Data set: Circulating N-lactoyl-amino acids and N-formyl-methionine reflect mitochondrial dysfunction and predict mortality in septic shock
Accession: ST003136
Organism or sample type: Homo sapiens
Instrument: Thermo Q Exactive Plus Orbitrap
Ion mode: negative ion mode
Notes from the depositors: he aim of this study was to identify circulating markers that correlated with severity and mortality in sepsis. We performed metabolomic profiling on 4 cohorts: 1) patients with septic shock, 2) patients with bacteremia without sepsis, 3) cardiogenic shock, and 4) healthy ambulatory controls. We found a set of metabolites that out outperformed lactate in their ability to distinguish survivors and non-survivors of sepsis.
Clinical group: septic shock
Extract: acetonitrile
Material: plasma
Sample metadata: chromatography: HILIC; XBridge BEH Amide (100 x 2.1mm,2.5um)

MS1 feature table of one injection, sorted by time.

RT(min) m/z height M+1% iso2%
4.63 195.035 6.3e4 - -
4.63 322.115 5.9e4 - -
4.63 163.008 5.4e4 - -
4.63 168.012 4.9e4 - -
4.63 361.007 4.8e4 - -
4.63 811.046 4.5e4 - -
4.63 431.985 4.4e4 - -
4.63 110.007 4.2e4 - -
4.63 318.012 3.4e4 - -
4.65 103.004 6.4e5 - -
4.65 326.125 5.9e5 17 -
4.65 176.093 4.7e5 - -
4.65 332.145 2.8e5 - -
4.65 173.057 2.3e5 - -
4.65 574.092 1.1e5 - -
4.65 319.021 1.1e5 - -
4.65 205.052 9.8e4 - -
4.65 206.083 7.1e4 - -
4.65 408.132 5.7e4 - -
4.65 373.044 5.4e4 - -
4.65 132.030 5.1e4 - -
4.65 282.135 4.3e4 - -
4.65 173.082 4.0e4 - -
4.65 123.997 4.0e4 - -
4.65 243.135 4.0e4 - -
4.65 120.057 3.0e4 - -
4.65 227.087 2.9e4 - -
4.67 202.109 4.4e5 12 -
4.67 213.114 2.0e5 - -
4.67 217.119 1.1e5 - -
4.67 193.035 5.6e4 - -
4.67 543.281 3.8e4 - -
4.67 152.048 3.5e4 - -
4.69 153.017 1.4e5 - -
4.69 215.025 1.3e5 - -
4.69 599.050 7.9e4 - -
4.69 490.072 7.0e4 - -
4.69 217.021 4.1e4 - -
4.71 204.014 3.0e5 - -
4.71 209.057 3.0e5 - -
4.71 577.068 1.7e5 22 -
4.71 245.034 3.5e4 - -
4.73 134.895 7.5e5 - -
4.73 142.087 3.9e5 - -
4.73 74.025 2.0e5 - -
4.73 182.112 1.8e5 - -
4.73 283.078 9.5e4 - -
4.73 469.057 7.4e4 - -
4.73 269.060 7.0e4 - -
4.73 286.017 6.5e4 - -
4.73 321.994 5.7e4 - -
4.73 244.006 3.7e4 - -
4.73 299.946 3.6e4 - -
4.73 211.083 3.3e4 - -
4.73 319.007 3.2e4 - -
4.75 143.035 5.0e5 - -
4.75 264.035 3.5e5 - -
4.75 214.102 3.1e5 - -
4.75 445.012 2.5e5 - -
4.75 397.116 1.9e5 17 -
4.75 98.949 1.6e5 - -
4.75 608.049 1.3e5 - -
4.75 403.122 1.0e5 - -
4.75 226.058 1.0e5 - -
4.75 106.044 6.7e4 - -
4.75 554.159 6.6e4 - -
4.75 215.135 6.4e4 - -
4.75 172.045 5.5e4 - -
4.75 396.119 5.3e4 - -
4.75 266.014 4.9e4 - -
4.75 275.071 4.8e4 - -
4.75 572.126 4.8e4 - -
4.75 138.972 4.6e4 - -
4.75 650.033 4.6e4 - -
4.75 201.113 4.6e4 - -
4.75 213.096 4.3e4 - -
4.75 156.001 3.3e4 - -
4.77 592.075 7.5e5 21 -
4.77 365.071 3.2e5 - -
4.77 280.084 2.8e5 - -
4.77 468.171 2.5e5 - -
4.77 222.135 2.3e5 - -
4.77 403.027 1.9e5 - -
4.77 122.000 1.7e5 - -
4.77 797.096 1.5e5 - -
4.77 356.099 1.4e5 - -
4.77 163.040 1.1e5 - -
4.77 555.155 1.1e5 - -
4.77 447.009 1.0e5 - -
4.77 322.066 1.0e5 - -
4.77 263.018 9.4e4 - -
4.77 590.109 9.3e4 - -
4.77 673.193 8.4e4 - -
4.77 297.949 6.5e4 - -
4.77 107.051 6.4e4 - -
4.77 100.946 6.2e4 - -
4.77 208.062 6.1e4 - -
4.77 324.073 5.8e4 - -
4.77 261.059 5.5e4 - -
4.77 331.083 5.2e4 - -
4.77 119.050 4.9e4 - -
4.77 362.096 4.4e4 - -
4.77 255.965 4.1e4 - -
4.77 199.072 3.8e4 - -
4.77 460.986 3.6e4 - -
4.77 217.041 3.4e4 - -
4.77 158.939 3.3e4 - -
4.77 185.082 3.1e4 - -
4.77 91.778 2.8e4 - -
4.79 360.130 5.9e5 20 -
4.79 116.929 4.2e5 - -
4.79 385.088 3.7e5 16 -
4.79 262.070 3.4e5 14 -
4.79 276.077 2.7e5 - -
4.79 111.031 2.7e5 - -
4.79 187.042 2.4e5 - -
4.79 112.015 2.1e5 - -
4.79 238.025 1.9e5 - -
4.79 190.052 1.5e5 - -
4.79 541.266 1.3e5 37 -
4.79 146.025 1.3e5 - -
4.79 166.003 1.1e5 - -
4.79 267.010 1.1e5 - -
4.79 410.147 1.0e5 - -
4.79 202.049 8.9e4 - -
4.79 243.018 7.5e4 - -
4.79 269.088 6.5e4 - -
4.79 162.023 5.8e4 - -
4.79 467.091 5.2e4 - -
4.79 305.039 5.0e4 - -
4.79 93.035 4.8e4 - -
4.79 201.026 4.8e4 - -
4.79 135.971 3.8e4 - -
4.79 185.118 2.8e4 - -
4.79 122.033 2.7e4 - -
4.81 217.083 2.0e5 - -
4.81 140.023 1.5e5 - -
4.81 191.020 1.4e5 - -
4.81 122.025 1.3e5 - -
4.81 258.075 1.2e5 - -
4.81 524.101 1.2e5 - -
4.81 219.034 1.2e5 - -
4.81 319.080 9.2e4 - -
4.81 117.929 6.6e4 - -
4.81 200.986 6.6e4 - -
4.81 217.019 5.9e4 - -
4.81 72.017 4.9e4 - -
4.81 88.988 4.6e4 - -
4.81 179.048 4.2e4 - -
4.83 84.951 4.6e5 - -
4.83 217.037 2.2e5 - -
4.83 531.110 2.0e5 19 -
4.83 196.062 1.6e5 - -
4.83 339.092 1.6e5 - -
4.83 165.023 1.5e5 - -
4.83 278.981 1.4e5 - -
4.83 136.040 1.1e5 - -
4.83 506.152 1.0e5 - -
4.83 246.992 8.4e4 - -
4.83 171.066 7.9e4 - -
4.83 152.996 7.8e4 - -
4.83 367.081 7.8e4 - -
4.83 136.007 7.5e4 - -
4.83 404.990 5.9e4 - -
4.83 346.038 4.7e4 - -
4.83 261.973 4.3e4 - -
4.83 154.051 3.7e4 - -
4.83 171.020 3.6e4 - -
4.83 216.924 3.6e4 - -
4.85 514.137 1.6e5 - -
4.85 150.056 1.5e5 - -
4.85 534.049 1.4e5 - -
4.85 128.030 1.0e5 - -
4.85 348.070 9.9e4 - -
4.85 333.057 9.7e4 - -
4.85 509.127 8.9e4 - -
4.85 134.028 8.6e4 - -
4.85 200.969 8.6e4 - -
4.85 221.951 8.5e4 - -
4.85 386.987 7.5e4 - -
4.85 112.937 5.7e4 - -
4.85 154.948 5.2e4 - -
4.85 157.051 4.5e4 - -
4.85 144.038 4.4e4 - -
4.85 353.072 4.4e4 - -
4.85 327.064 3.9e4 - -
4.85 253.218 3.2e4 - -
4.87 451.103 2.9e5 - -
4.87 198.075 2.0e5 - -
4.87 156.053 2.0e5 - -
4.87 296.135 1.8e5 - -
4.87 473.085 1.7e5 - -
4.87 119.017 1.4e5 - -
4.87 117.069 1.2e5 - -
4.87 124.013 1.1e5 - -
4.87 235.098 1.0e5 - -
4.87 218.104 1.0e5 - -
4.87 178.037 9.9e4 - -
4.87 80.965 8.2e4 - -
4.87 194.906 7.3e4 - -
